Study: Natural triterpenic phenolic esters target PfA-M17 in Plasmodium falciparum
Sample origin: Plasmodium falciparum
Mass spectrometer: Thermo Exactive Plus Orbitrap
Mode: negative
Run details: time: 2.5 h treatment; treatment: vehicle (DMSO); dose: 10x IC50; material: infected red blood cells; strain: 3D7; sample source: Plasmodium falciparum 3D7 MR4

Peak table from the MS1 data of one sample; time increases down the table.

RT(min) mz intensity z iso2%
20.45 368.243 3.0e6 1 -
20.45 321.218 5.2e5 - -
20.46 404.220 5.0e5 - -
20.47 523.374 4.1e6 - -
20.47 397.306 3.3e6 1 -
20.48 425.337 3.8e6 1 -
20.48 407.291 2.5e6 1 -
20.48 419.291 1.7e6 1 -
20.48 337.286 1.3e6 1 -
20.48 393.348 1.2e6 1 -
20.48 373.262 1.2e6 1 30
20.48 254.248 9.0e5 - -
20.48 427.236 6.2e5 - -
20.48 428.264 5.9e5 - -
20.48 537.390 5.4e5 1 -
20.48 471.343 5.3e5 - -
20.48 286.238 4.6e5 - -
20.48 475.317 4.4e5 - -
20.49 414.297 2.0e6 1 -
20.49 467.312 1.1e6 1 -
20.49 320.199 6.2e5 - -
20.49 436.269 5.1e5 - -
20.50 365.280 3.5e6 1 -
20.50 401.257 1.2e6 1 32
20.50 371.327 8.7e5 1 -
20.51 355.296 1.8e6 1 -
20.51 481.400 1.4e6 1 -
20.51 367.296 1.1e6 1 -
20.51 403.273 6.9e5 - -
20.51 447.307 6.1e5 - -
20.51 265.228 4.9e5 - -
20.51 447.322 4.5e5 - -
20.52 463.317 1.5e6 1 -
20.52 305.175 6.2e5 - -
20.52 535.374 5.6e5 - -
20.52 346.238 5.4e5 - -
20.52 363.241 4.6e5 - -
20.53 327.265 4.8e5 - -
20.54 387.286 1.5e6 1 69
20.55 300.217 1.5e6 1 -
20.55 677.164 6.1e5 - -
20.57 416.264 1.4e6 1 -
20.57 447.335 8.9e5 1 26
20.57 454.328 8.8e5 1 -
20.57 366.264 8.7e5 1 -
20.57 477.332 7.8e5 1 -
20.57 473.278 4.7e5 - -
20.58 455.421 1.6e6 1 -
20.58 676.161 1.5e6 - -
20.58 322.238 1.0e6 1 -
20.58 333.239 5.3e5 - -
20.59 411.358 3.5e6 1 -
20.59 491.348 6.1e5 1 -
20.59 634.151 5.6e5 - -
20.59 414.333 3.1e6 1 -
20.59 309.174 2.3e6 1 -
20.59 421.306 2.1e6 - -
20.59 354.312 1.5e6 1 -
20.59 392.244 9.4e5 1 -
20.59 415.353 6.9e5 - -
20.59 461.322 6.0e5 - -
20.59 407.268 4.9e5 - -
20.59 392.286 4.6e5 - -
20.60 453.332 2.2e6 1 -
20.60 390.289 1.4e6 - -
20.60 271.227 7.0e5 - -
20.60 511.374 5.4e5 1 -
20.61 370.259 2.4e6 1 -
20.61 307.238 1.1e6 1 -
20.61 256.191 1.1e6 - -
20.61 331.239 6.0e5 - -
20.62 523.374 4.4e6 1 6
20.62 367.259 3.0e6 1 -
20.62 389.257 2.9e6 1 31
20.62 383.291 2.3e6 1 -
20.62 252.160 1.4e6 1 -
20.62 262.181 1.4e6 1 -
20.62 476.385 1.2e6 1 -
20.62 403.236 9.3e5 1 34
20.62 443.312 6.9e5 - -
20.62 440.312 6.6e5 - -
20.62 333.254 5.5e5 - -
20.62 498.427 5.0e5 - -
20.63 385.342 3.4e6 1 -
20.63 449.301 1.8e6 1 -
20.63 447.359 7.6e5 1 -
20.63 321.254 7.6e5 - -
20.64 483.343 4.7e6 1 4
20.64 348.254 2.5e6 1 -
20.64 459.299 1.0e6 1 25
20.65 279.163 1.1e6 - -
20.65 309.254 4.4e5 - -
20.66 325.285 3.3e6 1 -
20.66 361.262 3.0e6 1 31
20.66 388.225 1.1e6 1 31
20.67 269.223 2.9e6 1 -
20.67 352.249 2.2e6 1 -
20.67 445.306 1.1e6 1 -
20.67 440.301 6.7e5 - -
20.67 334.286 5.7e5 - -
